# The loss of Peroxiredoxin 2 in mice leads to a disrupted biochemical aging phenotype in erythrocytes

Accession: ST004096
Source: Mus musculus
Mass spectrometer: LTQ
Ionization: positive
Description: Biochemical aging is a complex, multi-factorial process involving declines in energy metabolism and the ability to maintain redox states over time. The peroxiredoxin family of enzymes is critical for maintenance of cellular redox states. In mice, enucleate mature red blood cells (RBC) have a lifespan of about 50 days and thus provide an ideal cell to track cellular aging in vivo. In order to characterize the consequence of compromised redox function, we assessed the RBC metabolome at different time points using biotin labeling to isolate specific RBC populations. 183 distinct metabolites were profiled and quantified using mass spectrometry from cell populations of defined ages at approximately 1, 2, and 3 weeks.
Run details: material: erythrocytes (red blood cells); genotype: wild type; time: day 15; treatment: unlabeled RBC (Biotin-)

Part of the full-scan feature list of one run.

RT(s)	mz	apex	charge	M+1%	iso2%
91	267.1	2.1e4	-	-	-
91	283.1	1.1e4	-	-	-
93	410.8	1.4e4	-	-	-
94	261.1	1.9e4	-	-	-
94	411.7	2.0e4	-	-	-
94	329.7	1.1e4	-	-	-
94	466.1	1.4e4	1	47	23
94	122.2	1.2e4	-	-	-
97	162.1	1.9e4	-	-	-
97	226.1	1.6e4	-	-	-
97	411.9	1.9e4	-	-	-
98	323.3	6.1e4	-	-	-
98	645.1	2.7e4	1	24	23
99	187.1	6.7e4	-	-	-
99	336.9	4.8e4	1	21	20
99	165.0	2.8e4	-	-	-
99	203.0	2.4e4	-	-	-
99	302.2	1.6e4	-	-	-
100	352.1	2.0e4	1	27	-
100	476.2	1.1e4	1	32	-
101	100.1	9.8e4	-	-	-
101	194.1	2.1e4	-	-	-
101	422.2	2.0e4	-	-	-
101	116.2	1.6e4	-	-	-
101	278.3	1.3e4	-	-	-
101	144.1	1.3e4	-	-	-
101	394.4	5.9e4	-	-	-
102	126.1	5.4e4	-	-	-
102	134.1	3.5e4	-	-	-
102	117.1	2.6e4	-	-	-
102	139.1	2.5e4	-	-	-
102	351.1	1.7e4	-	-	-
102	190.1	1.6e4	-	-	-
103	224.0	1.6e4	-	-	-
103	215.1	1.3e4	-	-	-
103	243.1	1.2e4	-	-	-
103	329.3	1.1e4	-	-	-
104	240.1	3.1e4	-	-	-
105	367.2	1.4e4	1	35	-
105	267.1	1.5e4	-	-	-
105	491.2	1.1e4	1	38	19
105	121.1	5.2e4	-	-	-
107	225.1	2.0e4	-	-	-
108	232.2	4.1e4	-	-	-
108	375.4	1.2e4	-	-	-
108	417.3	1.2e4	-	-	-
108	180.2	3.8e4	-	-	-
109	105.1	2.2e4	-	-	-
110	185.1	7.0e4	-	-	-
110	214.1	1.5e4	-	-	-
110	228.1	1.1e4	-	-	-
111	232.2	7.8e4	-	-	-
111	302.2	4.9e4	1	24	-
111	409.9	1.2e4	-	-	-
111	346.4	9.4e4	-	-	-
111	336.4	1.7e4	-	-	-
111	243.2	1.5e4	-	-	-
111	280.0	1.3e4	-	-	-
111	368.1	1.6e4	-	-	-
111	513.1	1.3e4	-	-	-
111	342.0	1.1e4	-	-	-
111	451.9	1.1e4	-	-	-
112	233.2	3.0e4	-	-	-
112	369.3	2.2e4	-	-	-
112	325.3	1.9e4	-	-	-
112	746.0	1.6e4	-	-	-
112	305.2	1.3e4	-	-	-
113	248.0	2.1e4	-	-	-
113	475.2	1.8e4	1	34	15
113	225.1	2.2e4	-	-	-
114	211.1	1.8e4	-	-	-
114	392.1	1.5e4	1	43	-
114	380.2	1.3e4	-	-	-
115	101.2	1.8e4	-	-	-
115	119.1	2.2e4	-	-	-
116	219.1	1.5e4	-	-	-
117	160.1	1.9e4	-	-	-
118	217.1	4.8e4	-	-	-
118	259.9	1.2e4	-	-	-
118	195.1	9.8e4	-	-	-
118	245.1	3.2e4	-	-	-
118	240.1	2.9e4	-	-	-
118	246.1	1.4e4	-	-	-
119	209.1	4.4e4	-	-	-
120	215.1	1.6e4	-	-	-
121	411.1	3.0e4	-	-	-
121	115.2	2.9e4	-	-	-
121	179.1	2.6e4	-	-	-
122	316.3	2.6e4	1	28	-
122	276.1	2.2e4	1	30	-
122	354.2	1.1e4	-	-	-
122	409.2	2.3e4	-	-	-
122	473.1	1.1e4	-	-	-
122	242.1	3.3e4	-	-	-
123	410.2	1.5e4	-	-	-
123	323.4	1.2e4	-	-	-
123	445.1	4.0e4	1	26	10
123	313.0	1.4e4	-	-	-
124	259.9	1.3e4	-	-	-
124	293.3	1.2e4	-	-	-
125	225.1	4.2e4	-	-	-
125	126.1	2.8e4	-	-	-
125	122.2	1.1e4	-	-	-
125	148.2	2.9e4	-	-	-
126	394.5	6.2e4	-	-	-
126	229.0	5.2e4	-	-	-
126	230.1	2.1e4	-	-	-
126	255.2	2.0e4	-	-	-
126	228.1	1.4e4	-	-	-
126	128.2	1.2e4	-	-	-
127	392.1	1.2e4	-	-	-
128	279.5	9.1e4	-	-	-
128	391.0	1.6e4	-	-	-
128	289.1	1.4e4	-	-	-
128	284.1	1.1e4	-	-	-
129	279.9	7.0e4	1	15	-
129	411.8	2.4e4	-	-	-
129	402.3	1.3e4	1	39	-
129	278.4	1.2e4	-	-	-
129	411.0	2.8e4	-	-	-
130	417.3	1.6e4	-	-	-
130	146.0	8.8e4	-	-	-
131	162.1	2.0e4	-	-	-
132	300.3	3.3e4	-	-	-
132	207.1	1.4e4	-	-	-
132	323.2	1.1e4	-	-	-
133	309.0	1.5e4	-	-	-
133	354.3	1.3e4	-	-	-
133	307.2	1.3e4	-	-	-
133	603.9	3.8e4	1	47	28
133	232.2	3.2e4	-	-	-
133	838.1	2.2e4	-	-	-
133	517.8	1.7e4	1	28	-
133	315.5	1.4e4	-	-	-
133	604.8	1.4e4	-	-	-
133	439.3	1.4e4	-	-	-
133	248.2	1.1e4	-	-	-
134	208.1	5.1e4	-	-	-
135	134.2	1.6e4	-	-	-
135	394.4	5.6e4	-	-	-
135	261.1	1.7e4	-	-	-
135	408.8	1.2e4	-	-	-
136	256.0	6.3e4	1	28	-
136	445.1	2.9e4	-	-	-
136	329.6	1.8e4	-	-	-
136	275.1	7.7e4	1	16	-
136	316.3	6.7e4	1	26	-
136	253.1	1.5e4	-	-	-
136	284.1	4.5e4	1	32	16
136	289.1	2.4e4	1	24	-
136	385.2	1.1e4	-	-	-
137	164.0	4.6e4	-	-	-
137	159.1	2.5e4	-	-	-
137	176.1	2.1e4	-	-	-
137	426.0	1.1e4	-	-	-
138	244.1	2.8e4	-	-	-
138	245.1	2.7e4	-	-	-
138	403.6	1.2e4	-	-	-
139	121.1	4.6e4	-	-	-
139	328.2	1.3e4	-	-	-
140	445.1	5.1e4	-	-	-
140	300.2	3.3e4	-	-	-
140	246.1	2.2e4	-	-	-
141	146.1	1.5e4	-	-	-
143	411.2	4.3e4	-	-	-
143	224.0	2.6e4	-	-	-
144	445.1	7.8e4	1	22	-
144	113.2	1.5e4	-	-	-
145	394.5	6.5e4	-	-	-
145	172.2	2.4e4	-	-	-
145	410.1	1.2e4	-	-	-
146	411.7	3.2e4	1	34	-
146	385.7	1.1e4	-	-	-
146	419.1	1.3e4	-	-	-
147	445.1	7.9e4	1	20	13
147	216.1	1.5e4	-	-	-
147	473.1	1.2e4	1	26	-
147	468.1	7.0e4	1	28	12
148	410.4	1.8e4	-	-	-
149	416.3	1.3e4	-	-	-
149	300.1	6.7e4	1	25	-
149	261.2	2.2e4	-	-	-
149	507.7	1.6e4	1	33	-
149	259.1	1.1e4	-	-	-
150	283.1	1.4e4	-	-	-
150	242.1	1.3e4	-	-	-
150	206.1	5.3e4	-	-	-
150	319.2	4.8e4	1	22	11
150	160.1	1.8e4	-	-	-
150	297.1	1.8e4	-	-	-
150	239.2	1.5e4	-	-	-
150	409.0	1.2e4	-	-	-
150	394.5	5.5e4	-	-	-
151	328.1	4.8e4	1	27	-
151	175.0	2.6e4	-	-	-
151	333.2	1.3e4	1	26	-
151	180.2	4.6e4	-	-	-
152	194.1	3.0e4	-	-	-
152	363.2	2.0e4	1	20	-
152	409.9	1.4e4	-	-	-
152	441.9	1.3e4	-	-	-
152	125.2	1.1e4	-	-	-
152	178.1	2.5e4	-	-	-
152	259.9	1.7e4	-	-	-
152	474.1	1.6e4	1	16	-
153	177.0	2.1e4	-	-	-
153	162.1	2.0e4	-	-	-
153	225.1	1.7e4	-	-	-
154	228.1	3.4e4	-	-	-
154	199.0	6.5e4	-	-	-
154	227.2	4.2e4	-	-	-
154	284.1	2.9e4	-	-	-
154	219.1	2.9e4	-	-	-
154	220.0	1.7e4	-	-	-
154	258.0	1.5e4	-	-	-
154	257.0	1.4e4	-	-	-
154	235.1	1.2e4	-	-	-
154	289.1	1.1e4	-	-	-
155	214.0	3.5e4	-	-	-
155	179.1	3.4e4	-	-	-
155	229.0	2.2e4	-	-	-
155	250.1	1.3e4	-	-	-
156	338.1	2.1e4	-	-	-
156	269.2	1.5e4	-	-	-
156	140.2	1.2e4	-	-	-
156	261.2	9.7e4	1	16	-
156	336.7	9.1e4	-	-	-
156	190.1	8.4e4	-	-	-
156	584.8	6.3e4	1	37	26
156	299.9	5.7e4	-	-	-
156	335.7	4.7e4	-	-	-
156	439.0	4.1e4	1	42	21
156	200.1	3.1e4	-	-	-
156	421.1	2.8e4	-	-	-
156	285.0	2.6e4	-	-	-
156	356.0	2.4e4	-	-	-
156	445.0	2.4e4	-	-	-
156	272.3	2.4e4	-	-	-
156	221.2	2.0e4	-	-	-
156	437.9	1.9e4	-	-	-
156	303.0	1.9e4	-	-	-
156	447.7	1.8e4	-	-	-
156	222.1	1.6e4	-	-	-
156	557.8	1.6e4	1	56	-
156	372.1	1.6e4	-	-	-
156	434.5	1.4e4	-	-	-
156	277.0	1.4e4	-	-	-
156	265.1	1.3e4	-	-	-
156	338.9	1.2e4	-	-	-
156	437.0	1.2e4	-	-	-
156	443.9	1.2e4	-	-	-
156	308.2	1.1e4	-	-	-
156	374.9	6.9e4	1	34	-
156	435.2	2.2e4	-	-	-
156	446.1	1.4e4	-	-	-
156	420.1	1.4e4	-	-	-
156	401.4	1.2e4	-	-	-
157	600.9	2.2e4	-	-	-
157	600.2	1.2e4	-	-	-
157	640.2	7.9e4	-	-	-
157	223.1	5.6e4	-	-	-
157	394.4	5.6e4	-	-	-
157	384.3	5.1e4	-	-	-
157	407.2	3.4e4	1	32	-
157	313.0	2.8e4	-	-	-
157	590.0	2.3e4	-	-	-
157	611.2	1.8e4	-	-	-
157	595.4	1.6e4	1	40	-
157	576.2	1.4e4	-	-	-
157	428.8	1.2e4	1	37	-
158	606.0	9.4e4	1	37	19
158	245.0	6.0e4	1	25	-
158	244.2	4.7e4	-	-	-
158	422.2	4.3e4	-	-	-
158	614.8	4.1e4	1	35	-
158	453.4	4.0e4	1	26	-
158	573.8	3.8e4	-	-	-
158	591.0	3.8e4	1	59	27
158	622.8	3.6e4	1	29	-
158	319.0	2.9e4	1	30	21
158	774.5	2.7e4	-	-	-
158	431.1	2.5e4	-	-	-
158	433.1	2.5e4	1	29	-
158	406.2	2.4e4	-	-	-
158	383.1	2.3e4	-	-	-
158	423.1	2.2e4	-	-	-
158	695.0	1.8e4	-	-	-
158	575.3	1.8e4	-	-	-
158	609.1	1.8e4	1	33	-
158	616.9	1.7e4	-	-	-
158	413.3	1.6e4	-	-	-
158	595.8	1.5e4	-	-	-
158	452.4	1.4e4	-	-	-
158	363.2	1.4e4	-	-	-
158	642.1	1.4e4	1	27	-
158	432.1	1.3e4	-	-	-
158	572.6	1.2e4	-	-	-
158	617.8	1.2e4	1	45	-
158	367.1	6.6e4	-	-	-
158	315.9	4.6e4	1	28	-
158	206.1	4.1e4	-	-	-
158	302.0	2.9e4	-	-	-
158	216.3	2.3e4	-	-	-
158	383.9	2.2e4	-	-	-
158	571.7	1.7e4	-	-	-
158	315.0	1.6e4	-	-	-
158	314.0	1.5e4	-	-	-
158	455.4	1.3e4	-	-	-
158	428.1	1.3e4	-	-	-
158	479.3	3.0e4	1	34	27
158	300.9	2.7e4	-	-	-
158	329.5	1.7e4	-	-	-
158	286.1	1.3e4	-	-	-
158	250.1	1.2e4	-	-	-
159	118.2	1.8e4	-	-	-
159	228.2	1.6e4	-	-	-
159	304.4	1.5e4	-	-	-
159	287.1	1.2e4	-	-	-
159	299.7	1.5e4	-	-	-
159	192.1	2.0e4	-	-	-
160	268.1	4.0e4	-	-	-
160	177.0	2.0e4	-	-	-
160	233.1	1.5e4	-	-	-
161	344.1	6.7e4	1	21	-
161	174.2	3.4e4	-	-	-
161	300.1	1.3e4	-	-	-
161	403.2	2.9e4	-	-	-
161	162.1	2.4e4	-	-	-
161	404.2	2.3e4	-	-	-
162	357.5	4.9e4	-	-	-
162	363.2	3.8e4	1	18	-
162	417.3	3.0e4	1	36	-
162	165.0	2.8e4	-	-	-
162	341.2	2.3e4	1	24	-
162	258.1	1.8e4	-	-	-
162	164.1	3.5e4	-	-	-
162	155.1	2.4e4	-	-	-
162	248.0	1.1e4	-	-	-
162	372.2	3.3e4	1	19	-
162	176.1	2.0e4	-	-	-
162	190.1	2.0e4	-	-	-
163	121.1	3.6e4	-	-	-
163	210.0	3.4e4	-	-	-
163	411.8	2.7e4	-	-	-
163	354.2	1.2e4	-	-	-
163	219.1	2.3e4	-	-	-
163	654.0	1.7e4	-	-	-
164	156.2	1.7e4	-	-	-
164	368.0	1.1e4	-	-	-
164	383.9	3.4e4	-	-	-
164	369.4	1.9e4	-	-	-
164	387.5	1.7e4	-	-	-
164	302.1	1.5e4	-	-	-
164	304.0	1.5e4	-	-	-
164	371.0	5.9e4	1	21	-
164	105.1	3.3e4	-	-	-
164	613.1	1.7e4	-	-	-
164	332.8	1.6e4	1	31	-
164	506.9	1.1e4	-	-	-
164	464.1	1.1e4	-	-	-
165	259.9	8.9e4	-	-	-
165	222.1	5.9e4	-	-	-
165	385.0	5.2e4	-	-	-
165	369.0	3.4e4	-	-	-
165	231.1	2.8e4	-	-	-
165	367.9	2.8e4	-	-	-
165	233.2	2.6e4	-	-	-
165	350.2	2.6e4	-	-	-
165	849.7	2.1e4	-	-	-
165	333.7	1.9e4	-	-	-
165	285.9	1.9e4	-	-	-
165	344.2	1.8e4	-	-	-
165	466.1	1.2e4	-	-	-
165	262.1	1.1e4	-	-	-
165	331.8	1.1e4	-	-	-
165	498.7	1.1e4	-	-	-
165	593.2	8.0e4	-	-	-
165	239.2	3.5e4	-	-	-
165	306.0	2.7e4	-	-	-
165	415.4	2.5e4	-	-	-
165	308.0	2.0e4	-	-	-
165	330.9	1.9e4	-	-	-
165	485.1	1.5e4	-	-	-
166	335.9	1.4e4	-	-	-
166	416.2	1.3e4	-	-	-
166	811.0	1.7e4	-	-	-
166	411.6	4.2e4	-	-	-
166	299.1	1.9e4	-	-	-
167	186.1	6.2e4	-	-	-
167	409.9	1.5e4	-	-	-
167	312.3	1.2e4	-	-	-
168	430.3	6.5e4	1	22	-
168	121.1	3.6e4	-	-	-
168	253.1	1.4e4	-	-	-
168	101.2	1.3e4	-	-	-
168	459.0	1.3e4	-	-	-
168	252.1	1.7e4	-	-	-
168	257.1	1.7e4	-	-	-
169	270.1	1.6e4	-	-	-
169	340.2	5.7e4	1	35	12
